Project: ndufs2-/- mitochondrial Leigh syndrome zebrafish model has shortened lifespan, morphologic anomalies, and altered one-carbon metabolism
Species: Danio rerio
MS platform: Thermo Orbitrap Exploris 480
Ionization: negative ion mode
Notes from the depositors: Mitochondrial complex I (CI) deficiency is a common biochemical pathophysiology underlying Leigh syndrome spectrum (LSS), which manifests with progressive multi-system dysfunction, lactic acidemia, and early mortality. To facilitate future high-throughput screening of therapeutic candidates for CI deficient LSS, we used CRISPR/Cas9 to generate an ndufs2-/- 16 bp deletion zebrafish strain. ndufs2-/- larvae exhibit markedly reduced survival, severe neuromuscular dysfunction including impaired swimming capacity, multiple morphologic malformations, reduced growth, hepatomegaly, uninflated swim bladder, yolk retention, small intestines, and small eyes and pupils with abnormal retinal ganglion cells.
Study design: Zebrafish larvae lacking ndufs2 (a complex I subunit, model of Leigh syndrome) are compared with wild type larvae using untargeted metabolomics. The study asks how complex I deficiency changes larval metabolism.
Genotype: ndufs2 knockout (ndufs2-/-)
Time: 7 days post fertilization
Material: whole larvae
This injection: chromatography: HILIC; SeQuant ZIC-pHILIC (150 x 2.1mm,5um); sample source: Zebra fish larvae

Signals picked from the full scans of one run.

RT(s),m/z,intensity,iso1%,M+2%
565,348.026,2.6e5,-,-
565,1152.480,2.0e5,-,-
565,303.084,1.7e5,-,-
565,254.221,1.4e5,-,-
566,685.008,6.1e5,-,-
566,349.023,5.9e5,-,-
566,535.038,4.6e5,-,-
566,1047.343,3.0e5,-,-
566,722.964,2.6e5,-,-
566,818.157,1.6e5,-,-
568,587.031,1.2e6,19,-
568,172.958,2.8e5,-,-
568,285.073,2.8e5,-,-
568,345.064,1.6e5,-,-
569,260.026,1.3e6,-,-
569,182.997,6.7e5,-,-
569,603.005,5.8e5,-,-
569,322.045,4.8e5,-,-
569,378.982,4.3e5,-,-
569,362.051,3.9e5,-,-
569,847.061,3.2e5,-,-
569,274.003,2.3e5,-,-
569,434.125,1.8e5,-,-
569,426.065,1.7e5,-,-
571,130.088,1.9e6,-,-
571,141.017,1.3e6,-,-
571,357.000,1.0e6,-,-
571,314.966,6.1e5,-,-
571,198.005,6.1e5,-,-
571,199.002,4.5e5,-,-
571,194.997,3.6e5,-,-
571,541.035,3.5e5,-,-
571,443.125,2.8e5,-,-
571,393.045,2.8e5,-,-
571,203.023,2.0e5,-,-
571,401.031,1.9e5,-,-
571,323.029,1.9e5,-,-
571,247.058,1.6e5,-,-
572,519.053,2.0e6,13,-
572,88.041,1.9e6,-,-
572,236.988,1.1e6,-,-
572,536.070,5.5e5,-,-
572,788.002,4.6e5,-,-
572,467.045,3.6e5,-,-
572,647.918,3.6e5,-,-
572,341.026,2.9e5,-,-
572,235.992,2.8e5,-,-
572,885.966,2.6e5,-,-
572,480.983,2.3e5,-,-
572,416.967,2.1e5,-,-
572,313.970,1.9e5,-,-
572,160.962,1.9e5,-,-
572,625.948,1.7e5,-,-
572,336.040,1.7e5,-,-
574,546.504,9.0e5,56,-
574,314.020,6.1e5,-,-
574,337.001,2.7e5,-,-
574,809.971,2.7e5,-,-
574,238.982,1.9e5,-,-
575,787.989,2.1e6,23,11
575,393.491,1.2e6,36,-
575,543.945,1.1e6,-,-
575,766.020,6.6e5,-,-
575,646.990,6.1e5,42,-
575,538.946,5.2e5,-,-
575,313.463,2.2e5,-,-
575,126.498,2.1e5,-,-
575,155.035,1.7e5,-,-
575,341.013,1.7e5,-,-
576,657.974,8.3e5,62,-
576,168.991,7.3e5,-,-
576,911.472,6.9e5,-,-
576,627.933,5.4e5,-,-
576,505.973,5.1e5,-,-
576,573.964,3.5e5,-,-
576,604.959,3.1e5,-,-
576,830.947,3.1e5,-,-
576,587.960,2.3e5,-,-
576,558.912,2.1e5,-,-
576,922.459,1.9e5,-,-
578,311.470,2.0e6,-,-
578,134.048,1.7e6,-,-
578,590.980,1.7e6,-,-
578,506.002,1.5e6,11,28
578,576.950,8.5e5,78,-
578,508.997,6.1e5,-,-
578,587.995,5.7e5,-,-
578,263.480,4.9e5,-,-
578,565.963,4.9e5,-,-
578,610.964,4.3e5,-,-
578,226.777,3.6e5,-,-
578,126.498,3.5e5,-,-
578,312.469,3.5e5,-,-
578,1094.929,3.2e5,70,-
578,506.009,3.2e5,-,-
578,661.981,2.8e5,-,-
578,618.933,2.6e5,-,-
578,264.973,2.4e5,-,-
578,609.950,2.3e5,-,-
578,263.470,2.1e5,-,-
